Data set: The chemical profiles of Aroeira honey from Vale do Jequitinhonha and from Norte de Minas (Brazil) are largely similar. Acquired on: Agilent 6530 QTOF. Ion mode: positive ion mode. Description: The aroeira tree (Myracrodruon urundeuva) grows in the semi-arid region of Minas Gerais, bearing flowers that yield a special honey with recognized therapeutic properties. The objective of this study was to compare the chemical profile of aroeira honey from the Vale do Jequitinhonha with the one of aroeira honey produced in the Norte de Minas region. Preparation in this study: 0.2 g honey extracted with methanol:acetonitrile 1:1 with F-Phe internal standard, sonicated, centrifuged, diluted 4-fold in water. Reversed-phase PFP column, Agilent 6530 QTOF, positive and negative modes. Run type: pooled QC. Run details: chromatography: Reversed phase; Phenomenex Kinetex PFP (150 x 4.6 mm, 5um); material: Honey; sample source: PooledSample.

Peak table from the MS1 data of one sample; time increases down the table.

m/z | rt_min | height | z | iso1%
228.103 | 6.66 | 1.3e3 | - | -
493.203 | 6.66 | 1.1e3 | - | -
321.142 | 6.68 | 2.9e3 | - | -
534.157 | 6.68 | 1.1e3 | - | -
331.150 | 6.69 | 1.6e3 | - | -
156.078 | 6.69 | 1.1e3 | - | -
113.964 | 6.70 | 2.5e3 | - | -
153.138 | 6.70 | 1.2e3 | - | -
339.156 | 6.71 | 1.3e3 | - | -
184.097 | 6.72 | 1.5e3 | - | -
201.066 | 6.72 | 1.1e3 | - | -
258.064 | 6.72 | 1.0e3 | - | -
202.107 | 6.72 | 2.4e3 | - | -
529.204 | 6.72 | 1.9e3 | - | -
414.269 | 6.72 | 1.7e3 | - | -
349.174 | 6.73 | 1.3e3 | - | -
156.139 | 6.74 | 1.4e3 | - | -
353.301 | 6.74 | 1.3e3 | - | -
158.060 | 6.74 | 1.2e3 | - | -
401.194 | 6.74 | 1.1e3 | - | -
166.961 | 6.76 | 1.2e3 | - | -
135.044 | 6.76 | 1.1e3 | - | -
393.203 | 6.77 | 2.6e3 | - | -
446.202 | 6.78 | 2.6e3 | - | -
138.965 | 6.78 | 1.7e3 | - | -
144.102 | 6.78 | 1.2e3 | - | -
354.155 | 6.79 | 2.4e3 | - | -
162.131 | 6.79 | 1.2e3 | - | -
141.001 | 6.79 | 1.1e3 | - | -
409.163 | 6.80 | 1.2e3 | - | -
216.981 | 6.80 | 1.1e3 | - | -
134.097 | 6.81 | 3.6e3 | - | -
234.148 | 6.82 | 1.1e3 | - | -
342.108 | 6.83 | 1.3e3 | - | -
256.108 | 6.83 | 1.2e3 | - | -
230.130 | 6.83 | 2.6e3 | - | -
125.024 | 6.83 | 2.2e3 | - | -
152.982 | 6.83 | 1.4e3 | - | -
156.077 | 6.84 | 1.9e3 | - | -
125.022 | 6.84 | 1.6e3 | - | -
265.024 | 6.84 | 1.5e3 | - | -
140.961 | 6.84 | 1.2e3 | - | -
180.978 | 6.84 | 1.0e3 | - | -
501.160 | 6.85 | 1.8e3 | - | -
221.093 | 6.86 | 3.0e3 | - | -
148.076 | 6.86 | 1.6e3 | - | -
153.139 | 6.86 | 1.3e3 | - | -
120.907 | 6.86 | 1.0e3 | - | -
191.118 | 6.87 | 4.2e3 | 1 | 20
173.108 | 6.87 | 2.1e3 | - | -
262.109 | 6.87 | 1.8e3 | - | -
122.969 | 6.87 | 1.5e3 | - | -
298.129 | 6.88 | 4.7e3 | 1 | 22
132.045 | 6.88 | 4.4e3 | 1 | 18
234.113 | 6.88 | 1.8e3 | - | -
231.083 | 6.88 | 1.4e3 | - | -
134.059 | 6.88 | 1.3e3 | - | -
170.996 | 6.88 | 1.2e3 | - | -
124.041 | 6.88 | 1.1e3 | - | -
389.132 | 6.88 | 1.8e3 | - | -
205.097 | 6.88 | 1.5e3 | - | -
529.151 | 6.88 | 1.2e3 | - | -
188.070 | 6.89 | 2.0e3 | - | -
230.082 | 6.89 | 1.5e3 | - | -
174.055 | 6.89 | 1.4e3 | - | -
157.077 | 6.89 | 1.3e3 | - | -
146.060 | 6.90 | 3.0e3 | 1 | 14
247.109 | 6.90 | 1.7e3 | - | -
120.954 | 6.90 | 1.6e3 | - | -
339.157 | 6.90 | 1.6e3 | - | -
118.065 | 6.90 | 1.5e3 | - | -
192.067 | 6.90 | 1.4e3 | - | -
148.039 | 6.90 | 1.2e3 | - | -
217.105 | 6.91 | 4.2e3 | - | -
237.086 | 6.91 | 1.5e3 | - | -
120.044 | 6.91 | 1.4e3 | - | -
441.298 | 6.91 | 1.2e3 | - | -
158.061 | 6.92 | 4.8e3 | - | -
149.062 | 6.93 | 1.6e3 | - | -
177.104 | 6.93 | 1.4e3 | - | -
254.997 | 6.93 | 1.1e3 | - | -
118.919 | 6.93 | 4.3e3 | - | -
139.037 | 6.93 | 1.3e3 | - | -
193.929 | 6.93 | 1.3e3 | - | -
127.072 | 6.93 | 1.0e3 | - | -
311.075 | 6.94 | 2.7e3 | - | -
152.903 | 6.94 | 1.7e3 | - | -
339.153 | 6.94 | 1.5e3 | - | -
401.192 | 6.94 | 1.0e3 | - | -
349.178 | 6.95 | 1.2e3 | - | -
294.135 | 6.96 | 2.2e3 | - | -
111.044 | 6.96 | 1.6e3 | - | -
543.184 | 6.96 | 1.4e3 | - | -
190.085 | 6.96 | 1.3e3 | - | -
231.085 | 6.96 | 1.1e3 | - | -
414.269 | 6.97 | 1.7e3 | - | -
250.107 | 6.97 | 1.6e3 | - | -
292.120 | 6.97 | 1.5e3 | - | -
246.112 | 6.97 | 1.2e3 | - | -
264.126 | 6.98 | 2.2e3 | - | -
337.137 | 6.98 | 1.3e3 | - | -
301.204 | 6.98 | 1.1e3 | - | -
321.143 | 6.98 | 1.1e3 | - | -
329.172 | 6.99 | 1.6e3 | - | -
191.084 | 6.99 | 1.6e3 | - | -
139.039 | 6.99 | 1.4e3 | - | -
137.965 | 6.99 | 1.4e3 | - | -
116.071 | 7.00 | 1.7e3 | - | -
126.951 | 7.00 | 1.2e3 | - | -
127.073 | 7.01 | 1.3e3 | - | -
170.997 | 7.01 | 1.2e3 | - | -
141.959 | 7.02 | 1.5e3 | - | -
176.071 | 7.02 | 1.3e3 | - | -
123.117 | 7.03 | 1.7e3 | - | -
445.796 | 7.03 | 1.3e3 | - | -
923.014 | 7.04 | 3.6e3 | - | -
134.893 | 7.04 | 1.6e3 | - | -
104.107 | 7.04 | 1.1e3 | - | -
116.931 | 7.04 | 1.6e3 | - | -
206.119 | 7.04 | 1.5e3 | - | -
252.123 | 7.04 | 1.3e3 | - | -
326.160 | 7.04 | 1.2e3 | - | -
204.103 | 7.05 | 1.1e3 | - | -
350.125 | 7.05 | 1.0e3 | - | -
393.298 | 7.07 | 1.8e3 | - | -
943.993 | 7.07 | 1.3e3 | - | -
395.182 | 7.07 | 1.2e3 | - | -
412.159 | 7.07 | 1.2e3 | - | -
260.093 | 7.08 | 1.9e3 | - | -
383.148 | 7.08 | 1.1e3 | - | -
161.060 | 7.09 | 2.0e3 | - | -
136.076 | 7.09 | 1.3e3 | - | -
273.187 | 7.09 | 1.2e3 | - | -
289.155 | 7.10 | 3.4e3 | - | -
319.167 | 7.10 | 1.2e3 | - | -
109.943 | 7.10 | 1.1e3 | - | -
329.143 | 7.10 | 2.1e3 | - | -
122.968 | 7.10 | 1.8e3 | - | -
315.157 | 7.10 | 1.7e3 | - | -
290.159 | 7.10 | 1.2e3 | - | -
123.100 | 7.11 | 2.8e3 | - | -
329.172 | 7.11 | 2.0e3 | - | -
303.147 | 7.11 | 1.3e3 | - | -
138.963 | 7.11 | 1.3e3 | - | -
151.089 | 7.11 | 1.0e3 | - | -
118.921 | 7.12 | 3.8e3 | - | -
297.241 | 7.12 | 2.0e3 | - | -
243.119 | 7.12 | 1.6e3 | - | -
108.046 | 7.12 | 1.1e3 | - | -
512.373 | 7.13 | 2.7e3 | 1 | 54
501.160 | 7.13 | 1.4e3 | - | -
104.058 | 7.13 | 1.4e3 | - | -
134.060 | 7.13 | 1.3e3 | - | -
311.136 | 7.13 | 1.3e3 | - | -
129.102 | 7.13 | 1.1e3 | - | -
107.050 | 7.14 | 2.8e3 | - | -
446.202 | 7.14 | 2.7e3 | 1 | 24
134.942 | 7.14 | 1.1e3 | - | -
400.246 | 7.14 | 1.0e3 | - | -
276.123 | 7.15 | 3.7e3 | - | -
152.981 | 7.15 | 1.6e3 | - | -
216.979 | 7.15 | 1.4e3 | - | -
309.095 | 7.15 | 2.4e3 | - | -
145.077 | 7.15 | 1.3e3 | - | -
166.960 | 7.16 | 1.2e3 | - | -
231.082 | 7.16 | 1.2e3 | - | -
371.124 | 7.17 | 1.1e3 | - | -
122.055 | 7.17 | 1.0e3 | - | -
484.254 | 7.18 | 1.6e3 | - | -
273.094 | 7.18 | 1.1e3 | - | -
100.956 | 7.20 | 1.9e3 | - | -
329.170 | 7.20 | 1.3e3 | - | -
382.148 | 7.20 | 1.6e3 | - | -
391.185 | 7.21 | 1.8e3 | - | -
134.097 | 7.21 | 1.7e3 | - | -
173.108 | 7.22 | 3.5e3 | 1 | 15
414.270 | 7.22 | 1.5e3 | - | -
176.070 | 7.22 | 1.5e3 | - | -
286.154 | 7.22 | 1.4e3 | - | -
138.966 | 7.22 | 1.3e3 | - | -
268.145 | 7.24 | 2.1e3 | - | -
123.117 | 7.24 | 1.9e3 | - | -
248.129 | 7.24 | 1.8e3 | - | -
166.958 | 7.24 | 1.2e3 | - | -
311.131 | 7.24 | 1.1e3 | - | -
109.102 | 7.24 | 1.1e3 | - | -
289.095 | 7.25 | 1.5e3 | - | -
309.058 | 7.26 | 3.2e3 | - | -
244.942 | 7.26 | 2.1e3 | - | -
126.967 | 7.26 | 1.3e3 | - | -
133.052 | 7.26 | 2.3e3 | - | -
192.102 | 7.26 | 2.1e3 | - | -
149.059 | 7.27 | 2.8e3 | - | -
110.069 | 7.27 | 1.1e3 | - | -
286.158 | 7.27 | 1.0e3 | - | -
166.087 | 7.28 | 1.9e3 | - | -
180.088 | 7.28 | 1.4e3 | - | -
292.122 | 7.28 | 1.3e3 | - | -
154.087 | 7.29 | 4.9e3 | - | -
186.149 | 7.29 | 4.2e3 | - | -
194.117 | 7.29 | 2.5e3 | - | -
315.160 | 7.29 | 1.6e3 | - | -
353.302 | 7.29 | 1.3e3 | - | -
329.174 | 7.29 | 1.2e3 | - | -
200.092 | 7.30 | 1.9e3 | - | -
144.102 | 7.30 | 1.2e3 | - | -
132.045 | 7.30 | 1.1e3 | - | -
160.077 | 7.31 | 4.3e3 | - | -
395.182 | 7.31 | 1.4e3 | - | -
156.138 | 7.31 | 1.3e3 | - | -
135.044 | 7.31 | 1.1e3 | - | -
160.075 | 7.31 | 3.9e3 | - | -
191.117 | 7.31 | 2.9e3 | - | -
208.133 | 7.31 | 2.6e3 | - | -
339.106 | 7.31 | 2.1e3 | - | -
101.039 | 7.32 | 3.4e3 | - | -
109.045 | 7.32 | 2.8e3 | - | -
133.928 | 7.32 | 2.4e3 | - | -
123.060 | 7.32 | 2.1e3 | - | -
137.063 | 7.32 | 1.4e3 | - | -
389.178 | 7.32 | 1.4e3 | - | -
167.050 | 7.33 | 3.7e3 | - | -
117.057 | 7.33 | 2.7e3 | - | -
142.086 | 7.33 | 1.6e3 | - | -
241.143 | 7.33 | 1.2e3 | - | -
124.076 | 7.34 | 4.9e3 | - | -
128.144 | 7.34 | 3.2e3 | - | -
241.944 | 7.34 | 2.4e3 | - | -
111.060 | 7.34 | 2.2e3 | - | -
107.086 | 7.34 | 1.2e3 | - | -
223.133 | 7.35 | 2.4e3 | - | -
123.099 | 7.35 | 1.3e3 | - | -
228.041 | 7.35 | 1.1e3 | - | -
119.069 | 7.36 | 1.7e3 | - | -
134.894 | 7.36 | 1.5e3 | - | -
138.963 | 7.36 | 1.1e3 | - | -
135.080 | 7.37 | 1.5e3 | - | -
122.052 | 7.37 | 1.2e3 | - | -
127.038 | 7.37 | 1.4e3 | - | -
509.176 | 7.37 | 1.2e3 | - | -
247.108 | 7.38 | 1.6e3 | - | -
279.157 | 7.38 | 1.2e3 | - | -
185.113 | 7.38 | 1.2e3 | - | -
467.200 | 7.39 | 1.3e3 | - | -
329.169 | 7.39 | 1.2e3 | - | -
111.044 | 7.40 | 1.2e3 | - | -
149.058 | 7.41 | 2.7e3 | - | -
334.140 | 7.41 | 2.3e3 | - | -
173.107 | 7.41 | 1.9e3 | - | -
176.071 | 7.41 | 1.4e3 | - | -
382.145 | 7.41 | 1.1e3 | - | -
126.951 | 7.41 | 1.1e3 | - | -
145.076 | 7.42 | 1.8e3 | - | -
138.965 | 7.42 | 1.7e3 | - | -
339.105 | 7.42 | 1.1e3 | - | -
135.053 | 7.42 | 1.8e3 | - | -
154.906 | 7.42 | 1.2e3 | - | -
149.059 | 7.43 | 2.5e3 | - | -
207.031 | 7.43 | 1.1e3 | - | -
201.070 | 7.43 | 1.1e3 | - | -
265.024 | 7.44 | 2.0e3 | - | -
365.106 | 7.44 | 1.3e3 | - | -
311.133 | 7.44 | 1.3e3 | - | -
154.050 | 7.45 | 3.2e3 | - | -
222.115 | 7.45 | 1.8e3 | - | -
133.064 | 7.45 | 1.3e3 | - | -
152.980 | 7.46 | 1.2e3 | - | -
130.086 | 7.46 | 1.2e3 | - | -
292.121 | 7.46 | 1.1e3 | - | -
159.067 | 7.47 | 2.8e3 | - | -
395.183 | 7.47 | 2.7e3 | - | -
258.171 | 7.47 | 1.8e3 | - | -
140.958 | 7.47 | 1.4e3 | - | -
279.163 | 7.47 | 1.3e3 | - | -
124.039 | 7.47 | 1.1e3 | - | -
217.105 | 7.47 | 3.0e3 | - | -
222.113 | 7.47 | 1.6e3 | - | -
319.166 | 7.47 | 1.2e3 | - | -
282.129 | 7.47 | 1.1e3 | - | -
311.075 | 7.49 | 2.2e3 | - | -
129.102 | 7.50 | 1.1e3 | - | -
131.930 | 7.52 | 4.4e3 | - | -
322.128 | 7.52 | 2.2e3 | - | -
134.096 | 7.52 | 1.4e3 | - | -
337.091 | 7.52 | 1.2e3 | - | -
190.087 | 7.53 | 3.1e3 | - | -
308.113 | 7.53 | 2.5e3 | - | -
300.181 | 7.53 | 1.5e3 | - | -
374.186 | 7.53 | 1.4e3 | - | -
123.099 | 7.53 | 1.2e3 | - | -
289.118 | 7.53 | 1.1e3 | - | -
313.129 | 7.54 | 3.9e3 | 1 | 26
264.122 | 7.54 | 1.1e3 | - | -
350.122 | 7.55 | 1.1e3 | - | -
137.965 | 7.56 | 1.4e3 | - | -
353.303 | 7.56 | 1.1e3 | - | -
309.098 | 7.57 | 4.3e3 | - | -
128.071 | 7.57 | 3.0e3 | - | -
165.055 | 7.57 | 2.1e3 | - | -
234.148 | 7.57 | 1.1e3 | - | -
137.060 | 7.58 | 3.6e3 | - | -
152.982 | 7.58 | 1.6e3 | - | -
545.126 | 7.58 | 1.1e3 | - | -
281.101 | 7.58 | 1.0e3 | - | -
381.143 | 7.58 | 4.1e3 | - | -
382.149 | 7.58 | 1.7e3 | - | -
109.066 | 7.58 | 1.6e3 | - | -
110.976 | 7.59 | 2.4e3 | - | -
502.192 | 7.59 | 1.7e3 | 1 | 45
279.159 | 7.59 | 1.6e3 | - | -
110.071 | 7.59 | 1.3e3 | - | -
156.927 | 7.60 | 1.2e3 | - | -
167.033 | 7.61 | 1.4e3 | - | -
258.170 | 7.61 | 1.2e3 | - | -
122.054 | 7.61 | 1.1e3 | - | -
441.300 | 7.61 | 1.0e3 | - | -
265.025 | 7.62 | 1.6e3 | - | -
391.204 | 7.62 | 1.5e3 | - | -
227.126 | 7.62 | 1.3e3 | - | -
298.096 | 7.64 | 2.1e3 | - | -
202.087 | 7.64 | 1.7e3 | - | -
136.063 | 7.64 | 2.3e3 | - | -
291.135 | 7.66 | 3.4e3 | - | -
323.077 | 7.66 | 1.2e3 | - | -
217.103 | 7.66 | 1.2e3 | - | -
109.028 | 7.68 | 1.2e3 | - | -
334.128 | 7.69 | 2.7e3 | - | -
398.183 | 7.69 | 1.6e3 | - | -
152.981 | 7.69 | 1.5e3 | - | -
320.113 | 7.69 | 1.4e3 | - | -
301.183 | 7.69 | 4.9e3 | - | -
165.102 | 7.70 | 4.9e3 | 1 | 21
294.134 | 7.70 | 4.4e3 | 1 | 33
196.097 | 7.70 | 2.8e3 | - | -
152.903 | 7.70 | 1.5e3 | - | -
281.135 | 7.70 | 1.3e3 | - | -
138.093 | 7.70 | 1.0e3 | - | -
153.138 | 7.71 | 2.9e3 | - | -
360.155 | 7.71 | 2.6e3 | - | -
389.178 | 7.71 | 1.6e3 | - | -
402.113 | 7.71 | 1.3e3 | - | -
245.078 | 7.71 | 1.1e3 | - | -
148.076 | 7.71 | 1.1e3 | - | -
208.096 | 7.72 | 1.4e3 | - | -
312.145 | 7.73 | 3.4e3 | - | -
120.954 | 7.73 | 1.7e3 | - | -
244.941 | 7.74 | 1.8e3 | - | -
201.122 | 7.74 | 1.2e3 | - | -
114.949 | 7.74 | 1.0e3 | - | -
277.094 | 7.74 | 1.0e3 | - | -
264.123 | 7.74 | 1.6e3 | - | -
441.805 | 7.74 | 1.1e3 | - | -
363.114 | 7.74 | 1.1e3 | - | -
387.160 | 7.74 | 1.0e3 | - | -
105.034 | 7.75 | 1.2e3 | - | -
309.098 | 7.76 | 3.1e3 | - | -
275.106 | 7.76 | 1.9e3 | - | -
112.955 | 7.76 | 1.5e3 | - | -
126.948 | 7.76 | 1.4e3 | - | -
194.118 | 7.76 | 1.2e3 | - | -
323.131 | 7.77 | 1.4e3 | - | -
287.063 | 7.77 | 1.1e3 | - | -
144.101 | 7.77 | 1.0e3 | - | -
262.135 | 7.78 | 2.2e3 | - | -
144.044 | 7.78 | 1.1e3 | - | -
308.170 | 7.79 | 2.1e3 | - | -
290.160 | 7.80 | 4.1e3 | - | -
320.187 | 7.80 | 1.7e3 | - | -
123.100 | 7.80 | 1.3e3 | - | -
376.081 | 7.80 | 1.3e3 | - | -
165.055 | 7.80 | 1.2e3 | - | -
367.150 | 7.80 | 1.6e3 | - | -
279.161 | 7.80 | 1.6e3 | - | -
247.108 | 7.81 | 3.6e3 | - | -
360.157 | 7.81 | 2.3e3 | - | -
277.097 | 7.81 | 1.4e3 | - | -
234.113 | 7.81 | 1.2e3 | - | -
248.116 | 7.81 | 1.0e3 | - | -
244.943 | 7.82 | 1.7e3 | - | -
382.147 | 7.82 | 1.2e3 | - | -
201.102 | 7.82 | 1.1e3 | - | -
164.106 | 7.82 | 1.1e3 | - | -
129.102 | 7.83 | 1.4e3 | - | -
264.124 | 7.83 | 1.3e3 | - | -
146.096 | 7.83 | 1.1e3 | - | -
175.086 | 7.84 | 1.4e3 | - | -
112.957 | 7.85 | 1.5e3 | - | -
151.113 | 7.85 | 1.3e3 | - | -
257.093 | 7.85 | 1.5e3 | - | -
253.106 | 7.85 | 1.2e3 | - | -
289.094 | 7.85 | 1.1e3 | - | -
158.061 | 7.87 | 2.8e3 | - | -
323.112 | 7.88 | 1.1e3 | - | -
175.088 | 7.89 | 1.2e3 | - | -
216.982 | 7.89 | 1.2e3 | - | -
351.080 | 7.90 | 1.8e3 | - | -
275.110 | 7.91 | 2.3e3 | - | -
279.158 | 7.91 | 1.5e3 | - | -
204.104 | 7.91 | 1.3e3 | - | -
104.108 | 7.91 | 1.1e3 | - | -
